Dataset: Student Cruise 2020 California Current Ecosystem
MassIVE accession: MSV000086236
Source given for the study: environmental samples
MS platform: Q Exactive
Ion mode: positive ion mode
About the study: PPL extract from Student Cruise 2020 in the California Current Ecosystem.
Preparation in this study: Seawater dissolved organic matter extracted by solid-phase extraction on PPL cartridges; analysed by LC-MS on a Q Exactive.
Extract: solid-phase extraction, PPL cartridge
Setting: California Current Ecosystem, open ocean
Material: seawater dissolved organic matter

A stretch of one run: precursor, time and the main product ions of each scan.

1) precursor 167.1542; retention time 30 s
{"mass": [84.960, 102.971, 120.981, 125.071, 125.986, 139.123, 143.997, 167.154],
 "relInt": [999, 283, 147, 30, 24, 21, 57, 941]}

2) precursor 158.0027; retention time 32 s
{"mass": [78.998, 97.008, 106.992, 111.969, 125.003, 158.003],
 "relInt": [189, 540, 866, 21, 999, 32]}

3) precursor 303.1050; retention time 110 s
{"mass": [84.045, 86.097, 95.050, 98.061, 109.065, 110.060, 111.044, 114.056, 121.065, 125.061, 128.071, 135.081, 139.039, 140.017, 140.071, 151.076, 152.070, 163.075, 165.054, 167.082, 179.070, 186.022, 243.135, 253.119, 271.130, 285.091, 285.122, 303.105],
 "relInt": [9, 9, 13, 8, 13, 11, 11, 8, 10, 10, 9, 9, 12, 8, 10, 10, 20, 13, 8, 22, 9, 16, 10, 11, 15, 10, 9, 999]}

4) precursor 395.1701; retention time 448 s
{"mass": [157.101, 171.117, 173.096, 183.117, 197.096, 199.112, 201.091, 211.112, 215.107, 225.092, 229.122, 239.107, 243.102, 243.138, 257.118, 271.134, 275.128, 285.113, 285.148, 289.144, 299.128, 303.123, 317.139, 317.175, 335.150, 345.134, 363.143, 395.168],
 "relInt": [424, 420, 370, 381, 452, 386, 479, 461, 660, 462, 761, 458, 635, 385, 815, 524, 548, 732, 434, 441, 606, 700, 867, 381, 469, 518, 589, 999]}

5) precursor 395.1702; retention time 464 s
{"mass": [157.101, 187.112, 191.162, 197.096, 201.091, 211.112, 215.107, 225.092, 229.122, 239.108, 243.102, 243.138, 257.118, 257.154, 271.097, 271.133, 275.128, 285.113, 285.149, 289.144, 299.129, 299.165, 303.123, 317.139, 335.150, 345.134, 363.142, 395.169],
 "relInt": [432, 500, 443, 477, 549, 436, 879, 615, 792, 525, 728, 475, 999, 453, 490, 510, 660, 940, 489, 494, 529, 537, 839, 935, 559, 561, 653, 851]}

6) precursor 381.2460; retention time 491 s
{"mass": [79.055, 81.071, 91.055, 93.070, 95.086, 97.065, 105.070, 107.086, 109.065, 119.086, 121.065, 121.101, 123.081, 131.086, 133.101, 145.101, 147.080, 159.117, 173.096, 177.128, 205.159, 229.122, 243.138, 271.133, 289.144, 303.159, 331.154, 381.246],
 "relInt": [90, 134, 59, 161, 98, 61, 111, 90, 66, 87, 80, 108, 60, 70, 104, 67, 62, 77, 59, 151, 78, 73, 72, 68, 59, 67, 59, 999]}

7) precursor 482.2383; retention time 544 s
{"mass": [107.086, 109.065, 119.086, 135.080, 227.108, 253.125, 255.138, 267.138, 271.133, 281.117, 295.133, 299.128, 309.148, 313.143, 327.159, 341.138, 345.170, 355.154, 355.191, 373.165, 383.146, 387.180, 401.160, 405.193, 415.170, 433.185, 447.193, 465.207],
 "relInt": [293, 323, 317, 325, 324, 352, 293, 343, 321, 317, 439, 368, 461, 536, 531, 372, 307, 762, 347, 586, 435, 654, 420, 539, 554, 999, 445, 327]}

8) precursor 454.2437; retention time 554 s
{"mass": [93.070, 105.070, 114.092, 119.086, 133.102, 145.101, 145.134, 171.117, 184.074, 225.128, 267.139, 285.149, 299.128, 299.165, 313.143, 327.160, 345.133, 345.170, 355.154, 359.186, 373.165, 377.199, 387.179, 405.152, 405.196, 416.232, 418.229, 419.207],
 "relInt": [335, 381, 819, 414, 351, 390, 801, 325, 539, 342, 410, 503, 355, 378, 382, 679, 435, 601, 344, 653, 455, 344, 589, 383, 821, 491, 999, 484]}

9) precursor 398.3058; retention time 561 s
{"mass": [133.101, 145.101, 205.086, 211.113, 215.107, 226.159, 229.122, 243.138, 247.097, 251.128, 257.117, 261.149, 271.133, 279.123, 285.149, 289.144, 299.128, 303.159, 317.139, 321.170, 331.154, 335.186, 349.127, 349.165, 363.180, 363.217, 381.191, 398.306],
 "relInt": [50, 52, 80, 49, 58, 112, 80, 82, 60, 50, 69, 72, 101, 59, 50, 105, 55, 92, 101, 105, 104, 100, 90, 142, 64, 56, 69, 999]}

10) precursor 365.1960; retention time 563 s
{"mass": [119.086, 157.101, 159.117, 171.117, 173.096, 184.073, 185.096, 185.133, 199.112, 203.107, 213.092, 213.127, 217.122, 227.108, 227.143, 231.138, 245.117, 245.153, 255.138, 259.134, 273.113, 273.149, 287.165, 301.144, 305.175, 315.160, 333.170, 365.197],
 "relInt": [442, 509, 415, 510, 425, 477, 500, 535, 437, 421, 402, 536, 411, 505, 703, 425, 547, 516, 628, 474, 536, 690, 790, 446, 475, 551, 999, 408]}

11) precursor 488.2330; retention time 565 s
{"mass": [107.086, 109.065, 119.086, 167.071, 173.096, 181.086, 227.108, 241.125, 245.116, 259.133, 269.117, 287.128, 297.113, 301.144, 315.123, 329.139, 347.150, 361.166, 366.220, 375.143, 379.177, 384.230, 389.157, 393.196, 407.172, 421.185, 439.201, 488.233],
 "relInt": [121, 116, 110, 120, 112, 104, 128, 101, 113, 117, 151, 171, 103, 154, 138, 180, 176, 124, 220, 125, 139, 285, 174, 116, 210, 116, 223, 999]}

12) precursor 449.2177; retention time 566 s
{"mass": [81.071, 84.081, 93.071, 95.086, 105.070, 107.086, 109.065, 119.086, 121.102, 131.086, 133.101, 135.080, 145.101, 147.080, 157.101, 161.096, 173.096, 241.122, 255.138, 279.138, 283.133, 297.149, 311.165, 321.299, 339.159, 357.173, 389.196, 417.191],
 "relInt": [419, 514, 465, 519, 483, 501, 380, 613, 412, 383, 455, 382, 395, 422, 503, 372, 417, 440, 376, 413, 378, 575, 537, 999, 506, 461, 360, 939]}
